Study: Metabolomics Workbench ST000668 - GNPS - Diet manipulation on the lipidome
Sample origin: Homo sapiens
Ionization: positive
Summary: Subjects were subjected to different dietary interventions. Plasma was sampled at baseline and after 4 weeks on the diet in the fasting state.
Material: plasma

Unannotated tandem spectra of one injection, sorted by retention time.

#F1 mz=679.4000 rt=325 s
```text
59.062 (7)
184.073 (53)
185.076 (4)
186.077 (1)
340.359 (2)
349.343 (2)
352.356 (13)
366.375 (10)
385.293 (3)
415.182 (4)
447.350 (2)
519.374 (4)
533.338 (1)
533.359 (2)
621.342 (73)
653.440 (100)
670.467 (44)
679.400 (23)
```

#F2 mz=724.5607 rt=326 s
```text
146.982 (3)
540.474 (12)
541.479 (65)
621.346 (7)
639.457 (4)
653.442 (28)
664.465 (11)
665.471 (100)
670.466 (6)
678.505 (10)
679.396 (4)
679.508 (6)
698.503 (60)
711.495 (70)
722.230 (3)
```

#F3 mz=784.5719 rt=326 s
```text
184.073 (7)
540.474 (4)
541.478 (22)
653.442 (2)
664.467 (3)
665.470 (31)
698.505 (4)
711.496 (4)
723.540 (2)
724.545 (100)
725.548 (1)
766.574 (10)
784.583 (23)
```

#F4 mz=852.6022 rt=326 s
```text
184.073 (35)
540.474 (3)
541.477 (17)
575.501 (2)
625.521 (2)
664.463 (3)
665.469 (28)
698.516 (5)
711.496 (5)
723.529 (1)
724.542 (100)
725.544 (1)
766.573 (26)
784.501 (1)
784.583 (59)
834.597 (56)
852.608 (70)
```

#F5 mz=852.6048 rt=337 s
```text
184.073 (4)
829.586 (2)
834.598 (13)
842.580 (100)
852.606 (20)
```

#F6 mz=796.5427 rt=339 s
```text
184.073 (14)
566.490 (1)
613.479 (2)
690.486 (2)
711.543 (3)
721.580 (3)
737.473 (2)
749.554 (10)
774.565 (100)
796.547 (22)
```

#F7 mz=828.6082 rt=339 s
```text
184.073 (32)
185.077 (2)
613.482 (6)
652.463 (1)
690.484 (1)
711.541 (4)
721.591 (2)
737.470 (5)
749.557 (8)
774.565 (83)
778.568 (1)
796.547 (46)
810.598 (100)
828.610 (89)
```

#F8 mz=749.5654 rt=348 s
```text
131.085 (12)
135.083 (5)
137.096 (5)
146.980 (8)
149.098 (15)
151.078 (6)
165.092 (12)
177.091 (27)
184.075 (17)
191.142 (13)
219.142 (7)
233.153 (7)
303.234 (5)
373.307 (9)
411.368 (7)
429.373 (87)
429.395 (6)
489.342 (11)
489.396 (100)
566.488 (40)
690.478 (36)
690.513 (7)
```

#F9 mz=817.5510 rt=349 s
```text
179.106 (3)
184.073 (17)
185.077 (2)
219.174 (15)
220.178 (2)
221.181 (1)
688.394 (1)
730.540 (5)
744.452 (2)
749.557 (3)
756.551 (62)
804.552 (1)
805.557 (100)
805.672 (1)
806.497 (1)
817.544 (16)
```

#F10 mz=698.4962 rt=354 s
```text
119.084 (100)
135.079 (15)
137.132 (3)
184.088 (3)
267.266 (28)
413.324 (26)
413.337 (16)
529.392 (24)
547.397 (74)
681.473 (60)
```

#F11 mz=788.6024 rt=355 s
```text
184.072 (16)
603.531 (2)
647.500 (2)
703.576 (1)
730.538 (100)
739.536 (6)
739.569 (2)
757.562 (1)
788.598 (27)
```

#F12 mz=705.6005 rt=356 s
```text
125.000 (2)
184.074 (100)
185.077 (18)
186.078 (7)
687.568 (2)
703.316 (2)
703.574 (7)
```

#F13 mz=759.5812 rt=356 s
```text
184.073 (5)
185.076 (1)
542.489 (27)
666.483 (37)
705.578 (18)
725.557 (100)
```

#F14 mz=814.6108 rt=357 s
```text
184.074 (23)
756.554 (28)
796.623 (1)
806.571 (100)
814.608 (9)
```

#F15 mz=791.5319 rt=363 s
```text
124.999 (1)
184.074 (53)
185.076 (1)
369.351 (9)
370.354 (9)
404.389 (3)
405.393 (3)
520.343 (1)
608.479 (2)
732.465 (2)
778.541 (1)
782.569 (100)
791.538 (23)
```

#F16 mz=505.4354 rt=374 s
```text
59.063 (75)
478.231 (12)
478.393 (100)
```

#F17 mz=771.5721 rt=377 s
```text
184.073 (23)
185.076 (3)
579.535 (20)
580.537 (3)
581.540 (2)
582.544 (9)
623.503 (36)
732.554 (1)
754.555 (1)
764.538 (36)
769.093 (1)
771.573 (100)
```

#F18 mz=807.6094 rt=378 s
```text
125.000 (3)
184.073 (100)
184.960 (2)
185.075 (28)
623.499 (2)
764.531 (2)
771.570 (10)
804.987 (12)
```

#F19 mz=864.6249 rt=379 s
```text
184.072 (14)
623.503 (1)
645.484 (16)
769.474 (21)
770.565 (2)
806.567 (87)
807.570 (34)
828.549 (100)
846.631 (2)
864.621 (18)
```

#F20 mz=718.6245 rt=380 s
```text
124.999 (2)
184.073 (100)
185.076 (20)
579.534 (4)
700.581 (4)
716.289 (3)
```

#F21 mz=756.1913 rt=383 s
```text
184.073 (50)
185.075 (2)
717.590 (21)
719.603 (1)
720.556 (100)
```

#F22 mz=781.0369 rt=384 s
```text
125.000 (4)
146.981 (2)
184.073 (100)
184.858 (1)
184.959 (1)
185.071 (1)
478.326 (2)
496.338 (4)
502.328 (2)
575.505 (5)
576.503 (2)
597.484 (7)
598.488 (5)
721.478 (7)
722.482 (8)
758.567 (40)
759.568 (2)
760.569 (2)
761.578 (1)
```

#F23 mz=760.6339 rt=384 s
```text
86.098 (2)
125.000 (5)
184.074 (100)
184.961 (2)
185.076 (48)
186.078 (26)
497.342 (1)
758.142 (11)
```

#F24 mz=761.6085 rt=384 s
```text
184.074 (100)
185.077 (35)
186.078 (23)
187.081 (2)
759.136 (4)
```

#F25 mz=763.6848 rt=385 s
```text
184.074 (24)
185.076 (10)
186.078 (8)
187.080 (1)
579.535 (2)
623.502 (1)
760.577 (3)
761.580 (100)
```

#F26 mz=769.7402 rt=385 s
```text
184.073 (22)
502.329 (1)
579.533 (5)
580.538 (42)
581.540 (3)
597.486 (3)
625.515 (5)
721.479 (4)
752.552 (3)
758.570 (100)
759.569 (9)
760.579 (1)
761.575 (12)
763.586 (5)
766.572 (29)
```

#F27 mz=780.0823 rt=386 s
```text
146.981 (4)
184.073 (35)
185.076 (3)
502.329 (2)
575.502 (6)
579.533 (7)
580.537 (56)
581.541 (2)
597.485 (27)
625.514 (2)
721.475 (36)
722.481 (2)
752.554 (3)
758.569 (100)
759.572 (41)
760.575 (15)
761.576 (8)
763.580 (3)
766.571 (14)
769.580 (12)
770.573 (6)
778.045 (2)
```

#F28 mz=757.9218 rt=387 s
```text
86.098 (2)
125.000 (5)
184.073 (100)
184.851 (3)
184.864 (3)
184.960 (7)
185.066 (5)
185.167 (3)
186.116 (1)
478.328 (1)
496.339 (6)
502.329 (2)
575.503 (2)
743.600 (4)
756.142 (18)
```

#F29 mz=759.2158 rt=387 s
```text
86.098 (4)
125.000 (8)
184.073 (100)
184.851 (3)
184.864 (3)
184.960 (6)
185.076 (22)
185.779 (1)
186.123 (2)
496.340 (3)
497.343 (2)
502.327 (1)
576.505 (1)
756.139 (3)
757.144 (12)
```

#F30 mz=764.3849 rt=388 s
```text
184.073 (9)
185.076 (3)
186.078 (3)
579.534 (52)
623.503 (19)
759.572 (4)
761.578 (5)
762.582 (100)
```

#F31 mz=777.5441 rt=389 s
```text
184.073 (5)
327.291 (1)
340.287 (1)
478.330 (6)
502.328 (7)
575.499 (3)
579.535 (100)
623.503 (40)
758.569 (3)
759.571 (3)
761.577 (4)
762.583 (61)
764.541 (93)
```

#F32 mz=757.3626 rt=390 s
```text
184.073 (24)
185.076 (1)
575.503 (100)
716.521 (61)
```

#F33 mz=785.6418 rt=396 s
```text
86.098 (2)
125.000 (5)
184.074 (100)
184.851 (2)
184.961 (4)
185.076 (26)
497.342 (1)
602.521 (1)
783.074 (13)
```

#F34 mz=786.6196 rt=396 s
```text
125.000 (2)
184.074 (100)
185.077 (31)
186.078 (11)
784.071 (7)
```

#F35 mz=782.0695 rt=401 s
```text
184.074 (100)
772.584 (95)
780.066 (2)
```

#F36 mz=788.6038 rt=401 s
```text
184.073 (23)
185.076 (3)
186.076 (3)
729.483 (3)
758.567 (1)
772.583 (5)
781.554 (1)
782.568 (100)
784.589 (1)
788.594 (67)
```

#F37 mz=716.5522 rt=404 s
```text
184.073 (25)
476.315 (1)
575.503 (21)
716.557 (100)
```

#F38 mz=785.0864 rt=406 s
```text
86.098 (1)
125.000 (3)
184.074 (100)
185.076 (9)
766.574 (7)
782.077 (1)
783.071 (3)
```

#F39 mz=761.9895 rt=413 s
```text
86.098 (2)
125.000 (4)
184.073 (100)
184.960 (1)
185.076 (24)
186.077 (2)
759.146 (4)
760.144 (1)
```

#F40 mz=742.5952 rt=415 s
```text
184.074 (100)
264.269 (3)
502.332 (3)
520.506 (5)
538.166 (2)
577.519 (35)
601.519 (2)
718.563 (41)
740.193 (2)
```

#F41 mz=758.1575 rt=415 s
```text
184.074 (100)
185.077 (3)
744.590 (18)
745.598 (90)
```

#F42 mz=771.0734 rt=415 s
```text
184.074 (55)
185.077 (3)
744.592 (2)
745.594 (12)
757.625 (3)
758.572 (100)
760.586 (3)
761.591 (1)
```

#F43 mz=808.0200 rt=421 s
```text
146.982 (2)
184.073 (74)
185.077 (6)
341.305 (3)
603.531 (3)
625.516 (11)
627.534 (43)
749.509 (16)
760.584 (12)
768.587 (78)
780.587 (1)
781.593 (100)
782.565 (3)
782.593 (1)
786.600 (49)
787.603 (44)
788.611 (13)
789.612 (2)
```

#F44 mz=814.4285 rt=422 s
```text
184.073 (40)
185.077 (10)
186.078 (9)
187.081 (2)
603.533 (1)
625.516 (7)
627.534 (7)
749.507 (8)
760.585 (3)
768.587 (13)
781.593 (18)
782.579 (1)
786.601 (21)
787.603 (22)
788.608 (8)
807.603 (10)
808.585 (100)
810.603 (18)
811.605 (24)
812.610 (9)
```

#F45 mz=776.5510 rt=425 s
```text
125.000 (1)
184.074 (52)
185.076 (11)
186.077 (3)
292.301 (1)
305.286 (2)
359.258 (2)
361.276 (4)
385.274 (8)
387.290 (39)
390.276 (15)
392.292 (4)
416.297 (2)
510.303 (3)
635.539 (17)
718.583 (3)
748.578 (2)
749.588 (1)
758.558 (2)
766.551 (4)
774.067 (1)
776.562 (100)
```

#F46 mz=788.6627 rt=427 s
```text
125.000 (3)
184.074 (100)
185.076 (34)
186.078 (14)
786.084 (8)
786.599 (4)
```

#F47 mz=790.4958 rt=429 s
```text
184.073 (27)
185.076 (5)
186.077 (6)
187.080 (1)
630.549 (1)
718.573 (7)
771.617 (100)
```

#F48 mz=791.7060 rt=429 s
```text
184.072 (32)
185.076 (12)
186.077 (13)
187.081 (3)
188.082 (1)
603.529 (1)
630.545 (1)
718.572 (5)
731.496 (1)
771.613 (100)
775.595 (1)
786.598 (3)
787.596 (2)
788.088 (1)
789.605 (12)
```

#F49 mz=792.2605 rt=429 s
```text
184.072 (25)
185.077 (3)
186.077 (4)
187.079 (2)
651.530 (7)
718.577 (3)
731.496 (1)
732.505 (1)
733.512 (2)
771.615 (44)
786.581 (1)
788.613 (1)
789.611 (5)
790.610 (100)
```

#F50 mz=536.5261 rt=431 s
```text
252.269 (5)
264.268 (62)
265.271 (11)
266.275 (5)
270.279 (1)
282.279 (7)
283.282 (1)
504.509 (2)
516.514 (8)
518.520 (2)
532.812 (1)
534.523 (100)
536.530 (23)
```

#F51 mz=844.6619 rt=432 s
```text
184.073 (18)
774.601 (42)
786.601 (100)
844.651 (21)
```

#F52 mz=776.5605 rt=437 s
```text
184.073 (12)
185.076 (2)
186.076 (1)
294.315 (1)
307.299 (1)
385.274 (28)
387.290 (1)
392.293 (12)
508.282 (2)
605.542 (1)
635.538 (7)
718.576 (1)
746.605 (40)
758.549 (1)
774.085 (1)
776.568 (100)
```

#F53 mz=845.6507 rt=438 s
```text
184.073 (17)
185.075 (3)
385.274 (23)
392.292 (9)
508.280 (1)
635.538 (7)
746.604 (5)
758.557 (2)
776.571 (100)
786.599 (6)
787.603 (76)
845.644 (28)
```

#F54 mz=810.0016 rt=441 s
```text
184.073 (94)
185.076 (1)
361.271 (3)
387.288 (9)
389.304 (3)
392.291 (3)
418.307 (2)
598.551 (18)
626.514 (2)
637.555 (21)
640.571 (4)
722.545 (27)
741.624 (1)
750.510 (2)
759.634 (49)
760.572 (1)
778.572 (70)
781.549 (4)
781.617 (100)
782.575 (3)
785.649 (1)
808.011 (2)
```

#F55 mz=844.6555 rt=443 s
```text
184.073 (24)
786.600 (37)
836.615 (100)
```

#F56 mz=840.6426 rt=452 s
```text
184.073 (40)
185.076 (3)
186.077 (1)
752.529 (1)
782.566 (1)
793.660 (2)
811.597 (4)
811.668 (64)
840.640 (100)
```

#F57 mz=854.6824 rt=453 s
```text
184.073 (13)
185.075 (2)
782.567 (1)
796.620 (29)
811.667 (17)
839.630 (1)
840.639 (100)
854.674 (5)
```

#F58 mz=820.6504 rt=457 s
```text
184.074 (54)
761.538 (2)
762.601 (39)
788.617 (100)
```

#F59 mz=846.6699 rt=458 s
```text
184.073 (26)
763.587 (1)
764.609 (1)
788.617 (94)
820.619 (2)
822.638 (100)
```

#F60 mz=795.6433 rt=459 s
```text
132.139 (1)
184.073 (20)
185.077 (1)
605.548 (6)
612.568 (11)
736.559 (23)
746.605 (100)
```

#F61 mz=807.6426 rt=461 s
```text
184.073 (14)
624.568 (7)
737.565 (2)
748.559 (13)
796.621 (100)
807.633 (71)
```

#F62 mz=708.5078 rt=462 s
```text
383.138 (1)
439.202 (5)
495.264 (24)
551.327 (29)
601.516 (1)
607.389 (38)
663.452 (100)
680.477 (7)
708.511 (24)
```

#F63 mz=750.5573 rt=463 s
```text
88.113 (4)
439.199 (4)
495.265 (22)
551.326 (26)
601.511 (1)
607.390 (37)
661.327 (1)
663.451 (100)
680.476 (4)
708.509 (51)
708.571 (1)
750.557 (47)
```
